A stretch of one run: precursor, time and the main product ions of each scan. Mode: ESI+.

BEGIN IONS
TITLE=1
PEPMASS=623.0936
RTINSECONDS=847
540.070 999
226.978 746
558.084 421
216.949 372
478.048 353
158.984 289
476.050 259
175.054 168
333.989 139
559.082 133
414.025 127
456.041 127
218.943 122
394.024 122
352.009 111
496.080 104
621.471 103
289.983 100
291.981 94
416.037 92
458.059 87
352.936 80
350.944 77
479.031 77
331.980 74
392.022 73
311.053 71
229.040 69
541.067 66
412.021 64
479.068 64
355.037 63
325.144 61
415.006 60
210.072 59
387.994 58
END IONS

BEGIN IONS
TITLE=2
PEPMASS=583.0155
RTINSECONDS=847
175.055 999
311.049 167
176.060 150
226.975 67
248.020 66
131.026 47
254.035 45
251.062 41
307.030 40
345.175 38
558.071 37
174.957 36
382.012 36
132.999 34
217.109 33
297.202 32
234.051 32
336.042 31
243.002 30
283.318 30
385.227 29
176.085 29
379.179 29
139.123 28
312.046 28
515.069 28
322.932 28
153.178 27
451.077 27
225.003 26
326.068 26
172.057 26
216.965 26
218.951 25
243.025 25
131.010 25
END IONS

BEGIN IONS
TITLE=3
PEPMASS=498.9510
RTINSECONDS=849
158.983 999
226.980 819
248.019 128
175.061 122
159.987 62
497.443 51
211.127 49
222.034 46
157.969 43
347.117 42
251.097 39
157.006 37
250.018 37
294.193 36
329.115 36
133.013 35
451.317 34
302.171 33
497.404 33
162.042 31
239.100 31
249.021 31
266.135 31
391.245 31
427.223 30
366.286 29
371.239 29
440.193 29
END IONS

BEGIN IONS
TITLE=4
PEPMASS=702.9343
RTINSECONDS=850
226.979 999
362.972 136
158.983 131
430.965 87
227.981 65
294.970 37
175.057 32
363.980 27
563.566 18
216.951 15
228.990 13
264.999 13
498.968 13
253.007 11
488.922 11
564.565 11
148.988 11
285.053 10
END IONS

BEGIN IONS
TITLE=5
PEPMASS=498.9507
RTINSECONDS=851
158.982 999
226.981 776
248.022 100
227.978 90
432.053 35
124.092 35
204.025 34
362.956 32
264.165 31
343.161 28
397.213 27
336.186 27
381.256 27
411.232 27
139.094 25
451.322 25
455.264 24
407.094 24
311.131 22
357.029 22
159.981 22
483.029 22
330.817 21
130.886 21
451.467 20
152.997 20
320.263 20
358.186 20
296.115 20
403.286 20
495.891 20
END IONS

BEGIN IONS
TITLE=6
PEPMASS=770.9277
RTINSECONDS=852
226.978 999
362.971 236
430.964 152
158.984 138
294.977 83
227.984 38
566.956 23
363.977 23
498.982 21
431.968 17
228.983 15
364.973 13
175.055 13
227.024 11
END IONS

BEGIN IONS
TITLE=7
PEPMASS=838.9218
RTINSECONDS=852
226.978 999
362.969 448
430.964 447
294.974 106
158.983 79
498.955 70
227.981 52
566.953 51
431.974 27
363.976 24
634.956 22
228.982 18
702.946 16
364.976 12
774.572 12
635.946 12
175.054 10
END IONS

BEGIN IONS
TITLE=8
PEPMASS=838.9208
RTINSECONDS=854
226.979 999
362.970 525
430.965 383
294.971 107
158.983 85
498.965 78
431.976 57
774.596 48
566.953 40
363.965 36
227.977 33
175.052 24
311.035 24
148.979 20
762.618 18
234.002 18
228.984 17
294.935 17
492.228 17
320.006 16
164.053 16
251.159 16
349.174 16
141.109 16
319.253 16
583.042 16
234.921 15
416.079 15
364.973 15
700.964 15
292.953 15
313.054 15
475.299 15
700.874 15
134.052 14
372.006 14
END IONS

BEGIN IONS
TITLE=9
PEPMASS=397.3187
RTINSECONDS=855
336.263 999
291.205 786
234.142 231
337.278 165
292.201 143
336.224 137
175.055 121
180.119 111
279.196 103
100.091 82
267.181 80
338.268 75
331.123 68
157.150 63
329.247 63
325.217 62
350.252 62
225.049 60
180.082 60
225.153 58
176.093 58
261.131 57
225.192 57
237.163 54
285.102 54
126.105 53
284.114 52
194.962 51
145.855 50
112.090 50
311.196 50
349.297 50
191.040 49
206.073 49
164.936 48
194.106 48
END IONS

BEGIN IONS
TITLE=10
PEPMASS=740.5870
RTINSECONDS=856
164.028 999
577.592 725
599.579 531
738.596 517
597.559 435
603.611 405
120.983 392
697.559 325
600.577 281
598.576 269
695.549 264
575.567 253
578.589 229
576.582 210
696.560 140
696.531 116
698.565 109
216.953 96
265.285 96
175.052 88
259.106 82
441.288 80
602.575 79
191.041 73
577.530 66
138.999 64
431.272 64
112.104 62
140.083 62
311.051 59
615.583 58
107.102 58
678.038 56
411.249 54
442.289 53
158.987 53
END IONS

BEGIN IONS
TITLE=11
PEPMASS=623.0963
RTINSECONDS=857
540.074 999
478.053 474
558.081 255
476.057 246
394.022 237
414.033 205
416.028 142
456.024 127
126.005 101
309.981 94
352.012 89
392.031 83
329.990 80
541.079 80
287.977 78
332.002 77
289.986 71
374.001 69
541.032 69
352.975 66
372.025 62
415.006 60
311.984 60
292.940 56
417.017 55
290.969 54
396.033 54
558.032 54
245.968 53
479.041 51
559.094 51
274.960 46
602.100 45
182.990 44
269.966 42
412.033 41
END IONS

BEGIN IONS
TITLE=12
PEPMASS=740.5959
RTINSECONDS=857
164.028 999
577.596 605
597.563 465
738.587 460
599.586 307
575.572 301
603.600 294
697.571 285
695.544 280
95.098 248
120.980 244
578.594 237
598.552 213
576.575 205
600.578 184
175.054 143
601.572 140
602.564 132
696.548 119
109.114 112
146.012 110
577.534 109
384.274 105
138.994 102
219.239 96
265.310 91
441.284 90
698.567 87
309.176 84
699.559 78
146.036 78
484.327 76
146.077 75
233.206 75
738.372 74
182.036 72
END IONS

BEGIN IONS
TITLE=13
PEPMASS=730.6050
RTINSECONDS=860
589.587 999
590.593 423
591.591 171
265.284 131
325.317 72
294.307 70
111.131 58
123.131 56
111.094 44
109.116 43
480.367 43
95.092 43
251.263 42
121.114 42
164.033 42
226.153 41
184.073 40
120.980 39
214.091 38
135.132 38
339.332 36
376.128 35
97.113 35
426.121 34
728.309 34
133.010 31
224.076 31
240.099 31
296.128 30
147.083 30
201.099 29
295.129 29
685.594 29
122.118 29
149.146 28
215.141 28
END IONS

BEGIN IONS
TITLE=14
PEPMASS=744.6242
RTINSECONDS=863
603.607 999
604.610 420
605.621 205
164.031 204
339.329 163
308.333 154
601.558 130
291.250 111
265.275 102
247.276 102
271.885 93
579.240 85
444.187 79
543.859 77
585.252 76
603.391 73
234.001 72
109.108 70
171.097 70
323.063 70
197.137 68
404.095 68
286.847 67
271.017 67
402.927 67
463.886 66
181.177 65
577.594 65
376.081 65
291.192 64
312.191 64
148.076 63
156.094 63
345.099 63
357.119 63
462.242 62
END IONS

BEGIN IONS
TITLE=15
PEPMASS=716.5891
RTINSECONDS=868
575.573 999
577.587 792
576.573 294
578.599 290
308.332 141
237.247 127
265.288 113
123.132 87
109.115 71
306.125 68
393.293 61
135.128 60
184.076 58
219.237 50
470.379 50
247.263 49
525.467 48
95.103 47
185.111 47
446.916 47
681.054 47
239.261 44
324.161 43
494.781 42
122.121 42
479.781 41
412.233 40
333.213 40
239.172 39
342.252 39
221.270 38
307.063 38
496.898 38
339.327 38
412.678 37
490.926 37
END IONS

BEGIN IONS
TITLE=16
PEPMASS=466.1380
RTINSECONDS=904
254.119 999
208.109 462
190.091 312
236.106 244
178.094 223
152.075 170
255.120 105
112.064 100
402.918 87
146.079 86
394.744 85
179.099 80
415.462 76
315.940 72
198.989 70
306.856 69
225.162 69
191.101 67
367.953 65
412.385 63
378.979 63
243.012 62
266.954 61
405.167 61
396.953 61
305.971 59
351.233 59
171.114 58
287.945 58
210.112 58
252.937 58
265.160 55
305.863 55
297.124 55
401.013 54
203.089 54
END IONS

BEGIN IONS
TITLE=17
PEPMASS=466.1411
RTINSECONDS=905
254.117 999
208.108 571
178.093 495
152.076 277
190.095 237
236.108 209
209.109 143
312.073 137
378.931 134
255.119 127
309.944 113
138.071 95
377.895 91
247.978 89
423.933 89
135.045 84
163.039 83
368.443 83
380.161 81
142.074 81
212.966 79
258.963 79
261.159 76
383.172 75
333.896 72
248.003 71
273.153 69
314.797 69
419.128 67
130.061 65
306.102 65
392.422 65
336.169 64
288.105 63
176.076 61
155.004 60
END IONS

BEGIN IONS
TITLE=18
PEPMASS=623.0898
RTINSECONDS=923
540.073 999
478.048 404
558.084 340
394.019 248
476.052 218
456.044 205
416.023 154
331.996 153
541.075 143
414.026 138
352.004 99
289.978 77
396.017 70
458.041 62
291.974 56
374.010 55
269.969 54
126.008 51
479.050 49
353.999 48
333.990 46
329.998 46
274.964 44
309.992 43
559.089 42
372.014 40
290.965 40
352.991 38
END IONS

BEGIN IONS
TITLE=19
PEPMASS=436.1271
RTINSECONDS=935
224.107 999
178.096 219
225.107 188
390.245 101
194.155 86
341.242 84
388.398 80
208.112 78
416.868 77
282.975 71
127.052 70
196.160 68
326.231 64
379.715 63
308.100 62
165.805 62
344.966 61
195.139 60
277.116 56
420.255 56
193.105 54
316.810 54
224.181 54
434.299 54
136.090 53
194.119 53
369.112 53
405.745 53
425.751 52
115.100 51
158.048 51
216.119 51
317.117 51
217.116 50
110.083 50
228.159 50
END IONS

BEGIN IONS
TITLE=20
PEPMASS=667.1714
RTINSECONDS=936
622.102 999
623.111 167
203.131 146
465.264 116
97.042 101
646.757 101
482.264 97
474.229 97
491.834 95
556.842 94
587.234 94
232.172 93
269.118 93
577.777 93
226.163 92
378.235 92
572.383 92
619.621 90
540.092 87
112.065 87
200.156 87
544.844 86
261.082 84
369.197 84
587.958 84
253.110 83
285.111 82
581.737 82
637.120 82
621.922 82
624.117 82
414.888 81
521.431 80
558.251 80
640.336 80
235.146 78
END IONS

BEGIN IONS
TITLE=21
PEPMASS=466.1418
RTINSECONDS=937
254.122 999
208.107 639
178.096 357
190.096 320
152.074 281
255.119 170
236.106 110
142.108 110
208.075 95
322.229 94
120.094 79
102.065 77
112.066 69
349.250 67
363.213 65
178.159 63
250.912 63
422.170 62
353.217 60
179.102 58
183.138 58
169.126 57
249.108 56
191.096 53
191.075 52
237.111 52
226.153 51
331.204 51
97.043 51
183.990 50
463.228 50
142.968 49
433.281 49
178.136 49
238.140 49
254.193 48
END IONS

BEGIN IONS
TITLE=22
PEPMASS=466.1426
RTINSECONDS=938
254.120 999
208.111 451
178.096 348
152.076 293
190.097 235
236.106 164
97.041 133
179.093 130
255.138 90
191.095 70
248.108 65
129.116 64
209.110 64
213.116 57
136.090 54
279.150 52
320.927 48
153.059 47
310.945 45
238.108 44
254.902 43
310.215 43
185.151 43
113.073 42
155.136 42
186.038 41
226.113 41
295.236 40
341.216 40
110.049 39
259.210 39
110.087 39
454.769 38
461.303 38
179.049 37
290.192 37
END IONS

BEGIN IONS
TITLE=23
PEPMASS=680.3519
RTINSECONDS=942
622.107 999
540.082 155
209.010 136
494.256 91
535.213 85
455.256 82
473.447 79
359.215 78
623.120 78
626.975 76
629.853 76
636.366 75
650.372 75
671.894 75
362.229 73
445.895 73
620.868 69
379.673 68
109.044 67
293.128 67
592.126 67
202.041 67
358.216 67
417.730 67
504.709 67
342.880 66
353.187 66
331.260 65
332.147 65
476.656 65
99.066 65
659.852 65
593.987 64
638.148 64
225.993 63
610.620 63
END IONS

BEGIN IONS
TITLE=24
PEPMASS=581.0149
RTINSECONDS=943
209.009 999
152.077 112
110.083 112
129.118 99
454.460 88
507.719 75
497.085 75
527.700 75
120.096 73
478.471 73
504.553 73
296.131 70
217.064 69
509.300 69
496.554 68
128.088 67
135.076 67
332.859 67
496.699 63
458.805 62
567.349 62
101.119 61
490.306 61
579.141 61
145.118 60
479.292 60
225.151 60
418.911 60
518.253 60
463.786 59
201.143 59
307.167 59
229.106 58
430.304 57
336.990 56
260.996 55
END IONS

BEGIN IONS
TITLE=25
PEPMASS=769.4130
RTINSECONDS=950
209.008 999
243.164 263
395.026 170
429.290 136
152.072 116
201.147 112
330.204 112
215.164 107
482.765 107
634.930 107
695.831 106
353.147 102
525.266 98
685.215 96
111.088 94
170.156 92
671.458 90
367.199 89
530.807 89
695.073 89
342.215 88
199.093 87
298.175 84
544.167 84
488.059 83
174.061 82
312.191 81
447.307 81
179.155 80
766.477 80
257.107 79
375.210 79
538.646 78
556.904 78
124.091 76
404.173 75
END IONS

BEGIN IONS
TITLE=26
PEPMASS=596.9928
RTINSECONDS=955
410.995 999
112.066 168
392.980 155
224.983 107
136.079 94
474.089 85
576.118 80
529.311 75
460.884 74
563.907 73
528.813 71
516.101 71
396.983 70
492.880 68
540.798 68
554.075 67
340.984 64
552.200 63
557.346 61
364.984 60
447.271 60
408.253 58
591.996 57
113.062 54
571.979 53
558.333 52
318.668 52
531.844 52
479.780 51
514.818 51
533.333 51
339.053 50
523.737 50
152.078 49
492.971 48
526.572 48
END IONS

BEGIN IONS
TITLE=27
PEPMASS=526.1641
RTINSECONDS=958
152.076 999
194.091 217
296.138 203
314.152 189
176.079 178
112.060 109
315.165 98
225.146 91
153.083 88
278.137 77
458.248 76
278.121 73
455.247 72
472.526 71
436.972 70
500.292 68
206.094 66
340.950 66
230.092 63
508.289 62
445.257 62
449.700 62
504.816 62
177.084 61
154.041 60
184.153 60
127.055 60
478.074 60
506.289 59
319.178 58
147.084 57
458.455 57
171.131 57
500.743 56
492.317 55
210.137 54
END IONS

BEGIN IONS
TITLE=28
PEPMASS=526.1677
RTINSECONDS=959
152.076 999
314.150 483
278.127 199
194.096 176
296.136 140
260.111 118
285.932 106
176.079 99
120.059 75
242.095 61
315.149 55
255.166 54
395.684 53
279.125 52
211.131 49
389.024 47
506.293 47
98.075 47
418.433 45
466.167 45
386.732 44
297.125 42
136.073 42
196.979 41
382.219 40
218.091 39
189.101 38
244.156 38
248.109 37
195.088 37
268.932 37
507.294 37
130.102 36
189.085 36
273.270 36
259.081 36
END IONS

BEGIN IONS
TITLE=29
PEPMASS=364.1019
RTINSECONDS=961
152.075 999
174.079 126
153.078 101
208.155 55
301.174 48
241.124 48
314.891 48
250.063 43
136.049 43
178.100 42
200.952 42
201.020 41
214.995 41
328.933 41
219.146 41
249.007 41
347.048 41
129.120 39
173.154 37
341.666 37
295.976 37
223.089 36
181.086 35
282.992 35
179.113 35
229.200 35
99.057 33
170.930 33
288.243 33
281.196 33
190.100 32
149.015 32
158.136 32
END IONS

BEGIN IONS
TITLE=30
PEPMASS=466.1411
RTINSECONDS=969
254.122 999
152.076 450
178.094 444
208.111 400
236.108 317
190.097 237
112.068 77
209.113 66
282.138 54
305.941 52
136.080 48
413.761 45
179.104 40
226.118 40
437.776 39
281.931 39
420.139 38
253.854 38
211.173 36
262.180 36
95.040 35
152.108 34
167.102 34
180.950 33
227.130 33
196.092 33
202.099 33
185.059 32
102.051 31
250.143 30
110.076 29
99.000 29
225.152 29
133.050 28
204.962 28
154.084 28
END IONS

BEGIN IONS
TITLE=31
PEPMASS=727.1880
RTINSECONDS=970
152.076 999
364.113 477
622.105 108
170.100 57
549.751 55
293.111 55
241.194 54
148.072 52
314.145 51
342.146 46
623.873 46
365.115 45
420.927 44
561.792 44
638.065 43
579.273 43
440.223 42
254.098 41
711.281 41
159.099 40
254.125 40
228.157 40
191.093 39
364.064 39
229.140 39
605.830 39
399.814 38
295.131 37
570.271 37
214.095 36
361.179 36
493.274 36
153.084 36
267.130 36
331.700 36
196.037 35
END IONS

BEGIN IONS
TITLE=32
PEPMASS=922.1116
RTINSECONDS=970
364.113 999
152.075 593
365.111 151
153.076 116
643.113 84
722.435 60
588.301 56
642.755 56
822.893 53
503.240 51
488.268 50
209.012 49
347.137 49
524.133 48
866.001 47
341.213 46
448.130 46
605.227 46
411.007 45
208.103 44
517.689 44
548.204 44
775.327 43
656.021 43
290.211 42
710.093 42
154.080 41
451.975 40
787.138 40
218.088 39
635.302 39
901.019 39
447.951 38
279.135 38
611.059 37
658.415 37
END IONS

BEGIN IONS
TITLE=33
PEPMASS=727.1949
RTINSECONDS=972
152.077 999
364.114 348
622.112 105
153.079 88
365.118 43
508.794 41
295.136 40
489.782 38
274.140 36
612.710 34
631.259 33
191.072 32
228.113 32
348.219 32
263.146 31
232.112 29
348.127 29
424.057 29
355.099 28
209.160 28
389.293 28
436.277 27
394.219 27
224.091 26
505.286 26
679.921 25
395.034 25
655.321 25
623.150 24
629.849 24
259.121 24
386.072 24
187.024 23
375.188 23
135.045 23
151.959 23
END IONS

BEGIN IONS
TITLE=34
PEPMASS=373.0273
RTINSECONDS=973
141.012 999
98.997 385
187.023 244
136.079 120
98.976 70
152.077 54
142.019 40
186.953 36
122.112 33
159.030 32
171.048 31
148.027 30
153.058 30
178.074 29
135.042 28
307.082 27
358.144 27
123.004 27
218.103 27
274.961 26
137.017 25
188.027 25
318.001 25
146.041 24
244.156 24
117.011 23
140.067 23
148.061 23
156.083 23
155.100 23
234.102 23
138.067 22
171.012 22
330.904 21
169.005 21
355.143 21
END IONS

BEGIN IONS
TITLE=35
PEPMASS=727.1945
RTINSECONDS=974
152.076 999
364.112 572
153.081 110
622.103 77
295.140 75
365.111 74
664.066 44
687.906 42
104.087 42
608.137 40
112.063 39
302.141 37
515.084 37
518.114 37
248.162 36
719.419 36
136.089 35
330.105 35
598.231 35
323.138 34
408.227 34
547.987 34
133.080 34
469.658 32
668.421 31
151.874 31
382.203 31
373.260 30
533.287 30
500.958 30
208.115 29
366.125 29
447.268 29
514.026 29
280.195 29
718.333 29
END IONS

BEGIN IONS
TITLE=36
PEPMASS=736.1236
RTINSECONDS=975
152.076 999
364.113 633
153.082 113
622.111 85
97.044 59
365.108 59
135.048 53
634.189 34
623.138 28
227.133 28
134.118 28
285.127 25
228.138 24
580.906 22
640.359 22
345.962 22
270.144 21
595.221 21
153.057 21
574.251 21
219.089 21
236.105 20
151.930 20
693.735 20
364.068 20
408.073 20
319.149 20
545.186 19
260.121 19
197.158 18
209.011 17
296.142 17
314.161 17
410.264 17
373.175 17
521.245 17
END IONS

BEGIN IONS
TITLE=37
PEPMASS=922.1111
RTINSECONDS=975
364.114 999
152.076 548
365.117 138
153.085 58
176.065 46
526.207 44
549.189 42
159.117 41
244.175 37
685.386 37
411.011 35
549.792 35
645.221 33
451.935 33
366.116 32
548.289 31
270.114 30
812.435 30
554.238 30
687.210 29
216.117 29
660.016 28
784.950 28
246.126 27
282.114 27
679.265 27
615.137 26
751.458 26
786.920 26
253.091 26
813.443 26
314.137 26
201.155 25
703.132 25
240.104 25
363.087 24
END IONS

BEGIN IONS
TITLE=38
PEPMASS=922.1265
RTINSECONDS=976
364.115 999
152.076 510
922.140 241
365.115 104
153.070 54
663.277 41
580.091 38
321.949 36
194.139 35
174.056 33
322.241 33
354.199 31
578.249 30
171.145 28
366.196 28
255.123 28
567.287 28
600.373 27
635.996 27
150.074 27
548.154 27
599.163 27
363.034 26
579.282 26
209.010 26
334.207 26
366.122 26
550.035 26
548.101 23
769.218 23
549.059 23
216.078 22
749.194 22
204.117 22
END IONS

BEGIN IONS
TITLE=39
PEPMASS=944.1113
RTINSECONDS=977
386.101 999
364.111 249
152.077 131
191.147 80
572.119 75
187.032 73
209.009 62
757.399 60
308.976 56
367.177 52
386.179 52
607.054 52
330.153 50
669.775 50
171.056 47
172.845 47
203.073 47
744.143 47
373.057 46
681.842 45
248.106 45
387.103 44
672.927 44
912.914 44
150.069 43
622.102 43
225.110 42
599.109 42
183.135 41
303.101 41
179.141 41
441.245 39
792.384 39
933.105 39
314.150 38
365.108 38
END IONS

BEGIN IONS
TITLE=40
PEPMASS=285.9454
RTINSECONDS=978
188.949 999
170.934 413
206.966 171
154.959 159
205.951 148
196.977 137
186.956 135
224.970 134
180.934 125
135.922 117
187.945 108
119.103 93
113.086 91
238.048 91
229.955 90
136.951 82
232.999 82
152.091 81
230.112 80
156.945 79
201.943 79
216.950 75
152.923 73
203.931 72
171.945 71
273.050 70
251.217 69
243.999 63
211.952 62
233.959 62
241.146 61
206.993 60
239.163 60
188.007 59
231.972 59
98.999 56
END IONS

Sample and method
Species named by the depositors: Colostethus panamansis
Mass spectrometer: maXis
Study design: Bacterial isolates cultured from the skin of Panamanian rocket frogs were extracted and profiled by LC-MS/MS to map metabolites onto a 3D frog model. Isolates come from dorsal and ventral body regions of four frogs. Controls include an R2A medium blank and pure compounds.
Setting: dorsal skin
Extract: ethyl acetate
Medium: R2A broth
Dataset: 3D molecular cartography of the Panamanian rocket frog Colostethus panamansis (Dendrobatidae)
